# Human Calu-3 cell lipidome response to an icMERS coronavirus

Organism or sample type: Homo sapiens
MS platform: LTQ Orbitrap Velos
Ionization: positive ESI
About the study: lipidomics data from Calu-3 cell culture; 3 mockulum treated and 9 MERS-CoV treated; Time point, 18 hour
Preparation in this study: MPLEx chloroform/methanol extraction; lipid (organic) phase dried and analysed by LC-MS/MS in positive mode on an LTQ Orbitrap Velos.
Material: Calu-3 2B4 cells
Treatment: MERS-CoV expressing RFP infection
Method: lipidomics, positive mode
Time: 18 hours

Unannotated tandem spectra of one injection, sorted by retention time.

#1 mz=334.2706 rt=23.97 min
166.1228 (3), 222.1479 (1), 222.1852 (2), 278.2107 (3), 304.2610 (100), 316.2995 (6), 334.2736 (15)

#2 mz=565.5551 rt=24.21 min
247.2184 (1), 248.2387 (3), 249.2520 (1), 265.2581 (2), 266.2535 (4), 267.2349 (3), 282.2634 (52), 283.2654 (100), 284.2694 (53), 505.5172 (1)

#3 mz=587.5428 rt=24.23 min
205.1179 (3), 271.2291 (16), 282.2748 (48), 283.2195 (2), 289.2591 (23), 306.2409 (100), 323.2822 (2), 370.2498 (8), 434.5306 (2), 446.2847 (16), 447.0500 (13), 475.4754 (6), 499.5423 (3), 527.3865 (3), 529.6385 (4), 552.6237 (3), 569.4998 (21), 570.5664 (11)

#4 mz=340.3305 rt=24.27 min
109.1471 (5), 186.1183 (6), 214.1072 (5), 228.2212 (8), 242.1189 (7), 252.2277 (5), 263.1745 (4), 266.3150 (12), 267.2849 (42), 282.3410 (7), 284.3349 (10), 291.3129 (21), 298.3453 (29), 304.3375 (9), 305.3782 (14), 309.1954 (9), 322.3913 (100), 323.3314 (15)

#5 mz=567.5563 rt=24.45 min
247.2554 (3), 248.2591 (7), 266.3362 (3), 267.3008 (7), 283.3133 (70), 284.3226 (100), 285.2951 (67), 286.2796 (14), 423.4833 (3), 426.6708 (3), 451.3751 (2), 457.1843 (1), 477.6816 (2), 495.4940 (11), 507.3493 (4), 531.5538 (2), 549.5608 (10), 550.8035 (3)

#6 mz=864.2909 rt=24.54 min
581.8291 (21), 582.7853 (31), 583.4871 (22), 605.6682 (20), 629.4554 (10), 636.4124 (13), 654.6636 (17), 670.1356 (10), 679.6093 (98), 763.4426 (12), 782.7243 (13), 804.5909 (11), 805.7134 (29), 820.6664 (12), 831.6392 (14), 836.8091 (12), 845.7453 (23), 846.7626 (100)

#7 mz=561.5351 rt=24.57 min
245.2669 (14), 263.2961 (15), 280.3031 (54), 297.0811 (31), 311.3296 (14), 429.4229 (20), 433.8875 (21), 457.4979 (28), 473.5196 (12), 487.5440 (17), 503.5262 (32), 517.5411 (12), 525.5193 (13), 531.0198 (18), 542.9225 (33), 543.6386 (100), 544.5873 (29), 551.0860 (20)

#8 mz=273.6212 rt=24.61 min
106.1102 (14), 126.9339 (28), 133.1321 (12), 173.1424 (14), 182.9921 (13), 188.1782 (11), 197.1656 (14), 201.1271 (19), 213.2211 (27), 215.1807 (33), 219.2557 (14), 227.1373 (12), 229.2805 (33), 231.1041 (44), 245.2719 (30), 255.3109 (85), 256.2689 (100), 264.7213 (20)

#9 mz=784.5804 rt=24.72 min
184.0182 (19), 282.3196 (4), 377.3837 (4), 487.4852 (6), 502.4705 (11), 503.3757 (100), 504.2913 (4), 599.7096 (7), 601.7294 (7), 643.4389 (12), 644.3748 (5), 690.7028 (4), 697.3774 (4), 724.5754 (4), 725.6383 (40), 752.5399 (4), 766.6925 (11), 767.5164 (15)

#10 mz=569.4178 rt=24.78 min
285.3311 (2), 287.2660 (2), 288.2482 (100), 309.2501 (1), 419.7087 (2), 428.2417 (8), 428.9146 (7), 437.4787 (2), 453.4641 (2), 479.5073 (2), 497.5145 (7), 509.3576 (5), 513.4446 (1), 525.3176 (2), 533.4098 (3), 550.5131 (7), 551.5515 (16), 552.5342 (2)

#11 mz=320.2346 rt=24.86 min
109.0968 (8), 122.9685 (7), 137.0970 (6), 151.1006 (7), 168.2199 (5), 191.1285 (5), 205.1397 (6), 208.0309 (9), 219.2206 (5), 224.2199 (5), 247.2807 (8), 250.1921 (8), 263.2464 (6), 264.2402 (11), 285.3256 (26), 301.3633 (15), 302.2103 (32), 303.2708 (100)

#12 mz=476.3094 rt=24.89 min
194.1511 (12), 195.0903 (9), 302.3560 (17), 307.1470 (9), 318.2843 (31), 320.3520 (9), 363.3094 (10), 377.3896 (8), 387.3263 (8), 388.3233 (8), 416.4657 (18), 417.3872 (9), 431.5040 (10), 440.5410 (8), 444.4240 (12), 457.4020 (21), 458.4572 (100), 459.3447 (91)

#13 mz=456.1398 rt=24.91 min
213.0222 (4), 282.1927 (15), 283.2891 (7), 287.1861 (4), 315.3257 (100), 316.1419 (6), 329.2571 (4), 342.2628 (3), 348.3267 (6), 350.3393 (5), 384.3587 (3), 396.3503 (3), 397.3781 (4), 400.2843 (11), 409.7093 (5), 437.4441 (30), 438.3562 (34), 439.3801 (19)

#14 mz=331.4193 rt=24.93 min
120.9901 (4), 149.0446 (5), 163.0905 (6), 177.0845 (8), 191.1133 (9), 203.1069 (7), 205.1107 (10), 217.1230 (14), 219.1771 (6), 231.2262 (10), 248.1600 (9), 250.2207 (5), 262.2055 (6), 297.2368 (26), 312.3509 (4), 313.2860 (40), 314.3280 (17), 315.2595 (100)

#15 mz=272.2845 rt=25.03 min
74.0796 (13), 88.0180 (93), 102.0256 (100), 103.0498 (38), 116.0660 (40), 117.0233 (27), 130.0521 (18), 144.1841 (14), 159.0979 (13), 172.1066 (15), 173.1284 (23), 186.1267 (15), 187.1465 (25), 201.1887 (29), 214.1864 (16), 215.1727 (48), 234.2316 (24), 252.2359 (25)

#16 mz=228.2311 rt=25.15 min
88.1108 (12), 102.0255 (11), 109.0985 (3), 112.1443 (3), 116.1240 (9), 121.0350 (3), 128.1242 (4), 142.0963 (3), 156.1262 (3), 168.1106 (5), 171.1637 (4), 172.1422 (3), 186.1296 (3), 191.2332 (3), 192.1225 (55), 193.0970 (18), 210.1401 (100), 211.1282 (28)

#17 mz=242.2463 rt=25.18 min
88.0166 (5), 95.1020 (4), 100.0565 (2), 102.1000 (4), 110.1037 (3), 112.1167 (2), 113.9368 (3), 116.1175 (3), 124.1010 (3), 149.0674 (2), 157.1771 (3), 172.1301 (2), 205.1351 (3), 206.1595 (45), 207.1254 (14), 223.2097 (6), 224.1816 (100), 225.2042 (35)

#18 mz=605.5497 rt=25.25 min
134.9763 (6), 137.1024 (6), 151.0651 (6), 165.1046 (6), 247.1787 (15), 249.2924 (7), 265.2014 (80), 267.2011 (28), 321.2915 (11), 323.2690 (6), 464.6757 (9), 465.4264 (5), 531.5782 (16), 545.4108 (18), 547.4441 (7), 587.4792 (32), 588.4739 (16), 605.5463 (100)

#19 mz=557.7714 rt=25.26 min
189.0313 (3), 227.0471 (4), 245.0937 (4), 257.0572 (4), 283.1090 (9), 297.1278 (2), 313.1199 (100), 314.1228 (17), 327.1367 (3), 403.3175 (5), 445.3143 (6), 476.3798 (3), 497.3160 (3), 501.1432 (14), 502.1512 (2), 522.4670 (3), 523.4511 (4), 540.4767 (14)

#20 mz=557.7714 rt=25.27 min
288.3470 (52), 313.1406 (93), 403.3817 (24), 445.4153 (21), 476.4362 (14), 477.4868 (11), 483.2296 (11), 485.2375 (11), 497.4597 (14), 501.1858 (49), 502.3117 (15), 514.4195 (11), 522.4892 (31), 523.5203 (17), 539.4978 (56), 540.4827 (100), 541.5126 (23), 542.6860 (21)

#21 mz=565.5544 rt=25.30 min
248.3080 (3), 265.3318 (2), 266.2368 (5), 267.2319 (2), 282.3034 (51), 283.3005 (100), 284.3017 (54)

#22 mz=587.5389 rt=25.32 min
97.9079 (6), 120.0310 (6), 130.8498 (6), 132.0901 (6), 152.0067 (8), 213.8311 (6), 370.1744 (8), 396.2272 (6), 475.2080 (8), 529.4333 (8), 531.2635 (100)

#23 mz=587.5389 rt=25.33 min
282.2577 (30), 289.3147 (17), 305.3763 (9), 306.2884 (72), 445.8032 (7), 446.7141 (48), 452.8461 (14), 473.5000 (9), 489.2688 (8), 513.5800 (9), 527.4809 (9), 529.6493 (12), 531.3762 (100), 532.4277 (16), 551.4545 (8), 552.5433 (7), 569.5318 (57), 570.6332 (25)

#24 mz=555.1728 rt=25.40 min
267.2112 (7), 270.3122 (14), 271.3376 (26), 272.2273 (30), 273.2431 (9), 282.3174 (12), 283.2606 (37), 284.2272 (41), 285.2953 (23), 414.2097 (29), 414.8780 (11), 495.3864 (17), 498.5949 (8), 520.3312 (7), 521.5280 (7), 536.5240 (24), 537.4786 (100), 538.4868 (45)

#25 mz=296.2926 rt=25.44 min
114.0387 (12), 128.0303 (27), 142.0578 (31), 149.0574 (9), 156.0791 (28), 163.1579 (8), 170.1181 (30), 184.1313 (28), 198.1444 (29), 212.1664 (30), 226.1934 (32), 240.2189 (30), 247.2305 (78), 254.3149 (9), 261.2192 (15), 265.2400 (72), 278.2420 (31), 279.2152 (100)

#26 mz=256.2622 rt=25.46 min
88.1087 (10), 95.0630 (3), 102.1123 (9), 111.0479 (2), 114.0508 (4), 116.1040 (5), 124.1368 (3), 128.0028 (3), 140.0967 (2), 150.0682 (4), 164.1628 (3), 171.2222 (3), 185.1874 (4), 196.2425 (5), 220.1775 (64), 221.1904 (14), 238.2070 (100), 239.1992 (32)

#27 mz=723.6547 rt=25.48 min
174.9486 (4), 184.0725 (5), 207.9841 (4), 236.7332 (4), 243.0404 (4), 262.9719 (4), 301.2525 (100), 301.7541 (39), 305.2678 (5), 322.8398 (4), 326.8736 (4), 407.0096 (5), 441.8835 (6), 575.5349 (4), 603.5368 (8), 613.1015 (4), 625.5206 (8), 635.1390 (4)

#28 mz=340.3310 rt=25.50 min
88.0724 (4), 135.0363 (3), 199.9929 (3), 248.2500 (5), 256.1465 (3), 266.2670 (24), 270.2568 (5), 280.2285 (5), 284.3154 (4), 295.3537 (4), 298.2334 (3), 304.3008 (4), 305.3480 (5), 309.3219 (34), 310.3846 (5), 312.3513 (18), 322.2936 (100), 323.2812 (11)

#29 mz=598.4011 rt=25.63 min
203.1005 (3), 204.0735 (2), 219.1136 (100), 220.0895 (72), 456.2623 (1), 457.0126 (4), 524.6260 (2), 525.3369 (4), 579.7794 (2), 580.7282 (6), 581.3925 (14)

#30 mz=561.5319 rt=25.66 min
95.0852 (35), 99.9916 (14), 107.0841 (18), 280.2629 (21), 321.9361 (14), 376.9889 (18), 417.3713 (41), 446.9831 (18), 473.4327 (100), 499.4525 (31), 501.3813 (22), 503.4083 (62), 527.4872 (43), 543.4360 (95), 544.5105 (23)

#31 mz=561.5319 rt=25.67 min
151.1032 (1), 245.2974 (11), 247.3011 (2), 263.2166 (18), 279.2147 (1), 280.2321 (100), 282.2882 (46), 292.3307 (2), 308.3760 (1), 461.4809 (1), 473.5450 (4), 501.4828 (4), 503.4236 (5), 525.5303 (1), 526.5419 (2), 542.6447 (1), 543.4854 (11), 544.5844 (6)

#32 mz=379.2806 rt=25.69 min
135.1111 (4), 193.1150 (4), 221.2018 (4), 267.3102 (4), 277.2593 (5), 291.3093 (4), 305.2426 (4), 319.2685 (9), 320.2878 (7), 321.3050 (5), 322.3720 (4), 323.2876 (16), 325.3658 (7), 337.3891 (4), 343.2998 (13), 360.4173 (6), 361.3421 (100), 362.3486 (6)

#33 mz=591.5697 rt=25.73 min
95.0845 (2), 109.1005 (2), 142.9400 (2), 187.0724 (8), 265.2528 (3), 277.1200 (11), 282.2805 (3), 291.1377 (2), 308.7399 (20), 309.2414 (38), 309.7433 (24), 339.2066 (9), 396.1695 (100), 397.1751 (23), 398.1880 (2), 538.4625 (3), 556.4718 (5), 573.5019 (6)

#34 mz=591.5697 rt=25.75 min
282.3045 (27), 283.2867 (37), 284.3033 (15), 293.2672 (12), 296.2889 (34), 308.3243 (45), 309.3433 (100), 310.3266 (58), 396.2388 (36), 397.2175 (37), 449.8399 (36), 450.6589 (80), 451.5302 (18), 456.4431 (8), 531.5063 (15), 533.5043 (15), 573.5955 (69), 574.5731 (23)

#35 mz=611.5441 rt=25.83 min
102.9507 (13), 110.9143 (12), 137.9236 (10), 219.0509 (15), 221.0854 (19), 222.0846 (19), 249.7430 (11), 281.0516 (17), 303.2127 (12), 355.0693 (83), 356.0698 (100), 357.0670 (20), 365.4187 (13), 445.3582 (12)

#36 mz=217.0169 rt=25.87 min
111.1362 (6), 115.0798 (5), 121.1524 (9), 123.0951 (5), 133.1156 (46), 134.9843 (7), 147.0292 (37), 155.0913 (36), 156.9541 (100), 157.8103 (15), 161.0971 (30), 171.1157 (7), 173.0065 (53), 175.0431 (39), 189.1575 (10), 198.1410 (15), 199.1053 (95), 200.1031 (15)

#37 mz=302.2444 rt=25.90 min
141.1812 (7), 147.1137 (6), 155.1701 (4), 157.0842 (8), 161.0526 (10), 177.0811 (4), 181.0653 (8), 189.1759 (5), 192.2362 (5), 216.0357 (4), 218.1547 (10), 219.2236 (6), 239.2242 (7), 245.1418 (20), 260.2555 (14), 275.2343 (5), 284.2453 (87), 285.2752 (100)

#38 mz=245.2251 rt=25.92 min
95.1103 (11), 109.0436 (16), 119.0175 (22), 120.9994 (32), 123.1303 (12), 132.9632 (49), 135.0948 (28), 137.0705 (14), 147.0315 (78), 149.0546 (56), 151.1191 (9), 161.0491 (100), 163.0552 (42), 175.0627 (99), 177.1263 (11), 189.0659 (71), 203.1168 (30), 217.2131 (32)

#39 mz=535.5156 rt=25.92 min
109.1016 (64), 117.0695 (75), 178.2210 (51), 178.8057 (54), 282.2771 (86), 359.1229 (51), 394.3411 (88), 399.9066 (57), 427.3152 (50), 456.4410 (54), 475.3696 (100), 482.7388 (55), 485.2401 (55), 517.4179 (62), 524.1384 (50)

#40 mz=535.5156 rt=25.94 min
219.2760 (3), 237.2337 (5), 247.3106 (4), 254.2589 (60), 281.0874 (5), 282.3001 (100), 447.4921 (4), 461.4433 (6), 473.5123 (3), 475.4225 (8), 476.2889 (3), 477.4814 (5), 479.3132 (3), 489.5063 (3), 503.1395 (6), 517.5815 (25), 518.5901 (14), 519.2496 (10)

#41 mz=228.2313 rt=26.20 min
88.1114 (2), 97.1096 (3), 102.0714 (1), 109.0053 (3), 115.0295 (2), 119.0891 (1), 120.9872 (1), 127.1407 (1), 129.0802 (2), 147.1204 (2), 149.1393 (1), 151.1425 (4), 175.1466 (43), 193.1109 (100), 209.2163 (2), 210.1951 (25), 211.1730 (94)

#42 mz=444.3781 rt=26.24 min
176.9322 (32), 304.3282 (9), 325.4018 (41), 326.3793 (21), 332.2184 (12), 339.3808 (13), 367.4473 (15), 368.4516 (14), 371.3458 (15), 384.4110 (20), 387.4640 (9), 388.3970 (23), 399.4506 (11), 409.3742 (12), 425.6795 (14), 426.4325 (94), 427.3792 (100), 428.2050 (10)

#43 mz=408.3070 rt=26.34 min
220.1216 (16), 221.1841 (93), 222.1963 (16), 248.2012 (18), 249.2063 (23), 250.1919 (100), 266.2126 (74), 267.2415 (9), 294.2101 (7), 336.3678 (5), 348.3051 (11), 362.3862 (67), 363.3214 (5), 366.3861 (10), 389.4653 (17), 390.4607 (48), 391.4127 (31), 406.4744 (7)

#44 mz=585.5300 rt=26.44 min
256.1945 (21), 293.2329 (10), 304.3343 (71), 311.3340 (13), 312.3422 (25), 391.4436 (13), 423.2803 (13), 462.9383 (9), 501.3906 (14), 511.4130 (15), 525.3530 (34), 527.2453 (28), 529.4153 (19), 541.4546 (15), 556.5070 (10), 567.4117 (68), 568.5021 (41), 585.5375 (100)

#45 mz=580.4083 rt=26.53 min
297.1556 (2), 353.1761 (7), 440.3985 (1), 469.1120 (1), 478.3746 (2), 496.3754 (100), 497.3775 (4), 524.3422 (11), 525.2216 (37), 562.4142 (8), 563.4446 (1)

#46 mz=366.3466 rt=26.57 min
95.1096 (5), 102.0522 (12), 109.0648 (5), 111.0829 (5), 123.1047 (9), 226.2419 (8), 240.2389 (8), 254.2469 (15), 270.2638 (5), 282.2727 (18), 303.3012 (14), 307.2540 (5), 308.3831 (16), 324.3287 (13), 331.3326 (29), 336.3958 (6), 348.3563 (100), 349.3271 (79)

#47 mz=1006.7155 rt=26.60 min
259.1439 (26), 273.1743 (25), 277.1625 (100), 291.1483 (71), 295.1780 (80), 333.3090 (25), 351.2221 (58), 515.4893 (29), 517.3207 (24), 529.5020 (22), 535.5184 (33), 623.4217 (23), 627.5009 (27), 641.4957 (70), 645.5554 (60), 659.5320 (26), 935.7997 (23), 989.7100 (40)

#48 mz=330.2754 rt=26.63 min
99.0115 (8), 149.0890 (13), 183.1355 (7), 187.1666 (9), 203.2345 (14), 207.9706 (12), 222.1347 (9), 254.0186 (9), 255.1252 (8), 259.2715 (9), 268.2643 (8), 269.2722 (14), 270.2318 (33), 273.1005 (7), 274.3289 (16), 311.3313 (63), 312.2873 (100), 313.2477 (87)

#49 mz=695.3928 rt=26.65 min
118.0393 (2), 128.9536 (5), 165.0309 (16), 167.0931 (2), 216.7523 (2), 241.0627 (8), 297.1250 (12), 353.1873 (92), 380.0248 (2), 422.8032 (2), 499.9000 (2), 499.9388 (2), 525.2161 (28), 527.2256 (3), 581.2784 (100), 614.3021 (3), 637.3408 (77), 674.1204 (2)

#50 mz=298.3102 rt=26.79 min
97.0357 (3), 151.1565 (3), 157.1025 (3), 164.1518 (3), 171.1100 (4), 178.1214 (3), 184.1760 (3), 185.1281 (4), 199.1359 (4), 213.1495 (5), 227.1837 (5), 228.1760 (5), 242.2034 (3), 261.2343 (6), 262.2564 (37), 263.2449 (50), 280.2563 (72), 281.2467 (100)

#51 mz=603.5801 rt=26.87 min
193.2173 (1), 261.2991 (2), 273.2667 (7), 279.2955 (3), 291.2706 (18), 296.2790 (44), 296.8885 (1), 308.3035 (100), 543.5145 (1), 545.4586 (7), 585.5353 (4), 586.6077 (3)

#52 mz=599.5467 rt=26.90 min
219.2664 (7), 220.1451 (9), 221.2579 (7), 229.7793 (7), 312.3430 (9), 318.2196 (23), 344.2228 (7), 487.4640 (10), 514.3095 (16), 539.4135 (7), 541.5016 (12), 542.6013 (9), 543.2846 (22), 564.6495 (8), 581.5650 (44), 582.5032 (43), 590.8217 (14), 599.5518 (100)

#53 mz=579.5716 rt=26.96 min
262.2924 (5), 265.2121 (4), 266.1934 (4), 279.3061 (4), 280.2250 (3), 281.2753 (3), 282.2277 (56), 283.2266 (90), 284.2282 (70), 296.2585 (92), 297.2634 (100), 298.2418 (60), 385.2173 (5), 519.4735 (7), 521.4178 (5), 543.4619 (3), 561.5266 (11), 562.9984 (16)

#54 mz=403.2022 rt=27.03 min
149.0419 (2), 151.1201 (3), 156.1069 (2), 174.1275 (17), 175.2230 (2), 217.1648 (2), 269.2672 (30), 270.2342 (6), 283.3254 (9), 291.1030 (6), 318.3410 (7), 329.1552 (4), 343.3242 (3), 347.1913 (100), 361.3378 (2), 384.4134 (7), 385.3789 (20), 386.3369 (2)

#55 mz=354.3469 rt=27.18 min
103.0222 (50), 111.1120 (3), 151.1576 (2), 175.0891 (25), 192.1365 (4), 240.2298 (3), 246.3113 (4), 264.2971 (8), 265.3123 (5), 267.0603 (4), 282.2253 (5), 294.2382 (4), 301.3319 (8), 309.3693 (6), 310.3704 (2), 326.3872 (6), 336.3539 (100), 337.3274 (58)

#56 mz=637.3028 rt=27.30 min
133.0861 (3), 147.1169 (2), 165.0313 (5), 177.1126 (1), 189.1638 (1), 239.0467 (1), 241.0627 (2), 295.1102 (1), 297.1250 (4), 337.0240 (8), 353.1877 (28), 393.0866 (23), 449.1492 (2), 469.1167 (5), 525.1783 (33), 581.2396 (81), 581.3250 (4), 637.3010 (100)

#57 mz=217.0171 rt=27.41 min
89.1050 (6), 107.0854 (7), 110.9999 (7), 119.1309 (14), 123.0454 (7), 129.0057 (6), 133.0235 (19), 147.0287 (34), 154.9849 (59), 157.0080 (100), 158.1579 (13), 161.1570 (18), 173.0506 (51), 174.1542 (11), 175.1219 (26), 189.0996 (13), 199.1692 (46), 200.1187 (6)

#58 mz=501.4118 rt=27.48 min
107.0096 (23), 107.9673 (25), 123.1165 (34), 128.9530 (45), 184.0837 (24), 229.9832 (22), 243.1949 (26), 298.8794 (24), 315.2273 (48), 373.3368 (24), 399.2137 (53), 413.2296 (100), 427.2454 (68), 441.2549 (39), 454.3144 (22)

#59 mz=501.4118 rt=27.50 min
315.3381 (6), 381.3775 (8), 398.3324 (12), 403.4062 (5), 413.3819 (8), 427.3219 (17), 441.3628 (20), 443.3271 (16), 445.4076 (12), 454.3297 (5), 455.4464 (9), 457.3776 (6), 459.3261 (8), 465.5240 (6), 467.4866 (5), 482.5825 (13), 483.4378 (100), 484.3448 (34)

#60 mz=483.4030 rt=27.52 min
339.3043 (8), 357.2973 (4), 393.3840 (13), 411.3944 (100), 425.4643 (6), 427.3492 (1), 464.5476 (2), 465.4498 (42), 466.4637 (1)

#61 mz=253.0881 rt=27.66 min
58.9917 (22), 111.1110 (7), 121.0228 (5), 122.9660 (5), 138.0523 (7), 151.0563 (8), 169.0431 (5), 177.0703 (8), 192.8958 (21), 194.9774 (56), 196.1061 (19), 207.1223 (8), 210.9630 (31), 217.1179 (27), 218.2089 (11), 234.2658 (9), 235.2038 (100), 236.1381 (33)

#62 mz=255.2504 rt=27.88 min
109.0756 (4), 114.0500 (4), 123.0522 (4), 128.0229 (5), 135.0303 (3), 137.0612 (4), 142.0925 (5), 149.0841 (7), 156.0894 (5), 163.1170 (5), 164.1099 (3), 170.1456 (5), 184.1458 (4), 198.1433 (4), 219.2002 (57), 220.1963 (50), 237.2111 (100), 238.2249 (74)

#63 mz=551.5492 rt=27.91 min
247.2173 (2), 254.2866 (2), 256.2284 (21), 265.2542 (5), 270.2594 (22), 279.3282 (2), 282.2446 (100), 296.2897 (34), 297.2635 (2), 298.2937 (6), 435.4079 (1), 461.4593 (3), 479.4973 (4), 491.3956 (4), 495.3466 (4), 515.5910 (2), 533.4456 (12), 534.4413 (3)

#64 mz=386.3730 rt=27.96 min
217.1212 (6), 218.1255 (4), 300.3250 (6), 325.3293 (7), 326.2410 (4), 350.3766 (9), 368.3883 (100), 369.2820 (6)

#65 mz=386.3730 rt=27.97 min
217.1353 (1), 218.1955 (2), 297.3701 (2), 304.2933 (5), 326.3750 (3), 330.2705 (2), 344.0024 (2), 351.3094 (2), 358.3317 (2), 368.4361 (100), 369.3720 (11)

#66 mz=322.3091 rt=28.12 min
140.0483 (16), 149.1190 (11), 154.0539 (27), 168.1375 (22), 182.1784 (28), 196.1388 (23), 210.2277 (22), 224.2365 (28), 238.2123 (29), 247.2173 (100), 252.2440 (30), 265.2382 (69), 266.2373 (31), 280.2743 (12), 287.2567 (19), 304.3023 (31), 305.3214 (47), 322.3136 (19)

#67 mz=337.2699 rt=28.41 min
81.0401 (5), 97.0951 (7), 109.0394 (8), 111.1117 (5), 123.0601 (9), 137.0827 (9), 151.0953 (6), 165.1145 (9), 235.1479 (5), 239.3010 (9), 280.2994 (17), 281.2220 (25), 283.2313 (30), 295.3703 (5), 301.3582 (26), 307.2589 (38), 319.2666 (100), 320.3087 (13)

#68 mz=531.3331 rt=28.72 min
217.0473 (18), 250.2037 (7), 337.2811 (20), 377.3378 (5), 389.2685 (8), 443.4651 (7), 457.4266 (5), 471.3149 (14), 473.4576 (26), 475.4508 (14), 487.5699 (7), 495.5117 (12), 496.5708 (12), 497.4518 (6), 499.5657 (6), 513.3348 (100), 514.5551 (30), 522.6329 (6)

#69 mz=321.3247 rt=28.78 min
109.0395 (10), 123.1081 (7), 151.0459 (8), 165.1068 (8), 177.1197 (8), 205.1539 (8), 209.1155 (8), 237.0909 (8), 239.0686 (8), 243.0958 (11), 261.0652 (9), 265.1669 (8), 275.2131 (12), 279.2180 (8), 285.2688 (13), 303.3308 (100), 304.2704 (14), 321.3263 (81)

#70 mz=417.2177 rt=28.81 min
174.1496 (2), 263.0466 (5), 283.2628 (2), 305.0939 (21), 307.1089 (4), 319.1093 (10), 361.1566 (100), 363.1721 (8), 375.1722 (5), 417.2193 (96)

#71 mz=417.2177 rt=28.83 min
219.1593 (1), 263.1600 (2), 283.3133 (3), 297.1806 (2), 305.0126 (7), 307.1149 (1), 319.0923 (8), 357.2843 (1), 361.1531 (100), 363.1869 (14), 375.2230 (9), 381.3284 (2), 399.3399 (14), 400.3132 (2)

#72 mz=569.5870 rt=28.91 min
111.1263 (3), 128.9536 (6), 155.0667 (4), 155.1849 (4), 156.9751 (4), 164.9207 (18), 284.2946 (51), 285.2981 (100), 286.3019 (51), 293.7140 (4), 331.1306 (11), 387.1942 (5), 498.7015 (4), 528.7795 (3), 549.4299 (4)

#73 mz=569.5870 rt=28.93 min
284.3115 (51), 285.2827 (100), 286.2644 (53), 551.5943 (1)

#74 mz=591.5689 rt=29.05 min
282.2528 (2), 293.2762 (1), 306.2642 (55), 307.2452 (100), 308.2512 (69), 310.3517 (2), 503.3658 (3), 505.1408 (2), 506.2902 (2), 517.4244 (2), 531.3566 (6), 532.5874 (1), 533.4293 (4), 555.5636 (3), 556.5922 (2), 573.4930 (23), 574.5092 (8), 582.7200 (2)
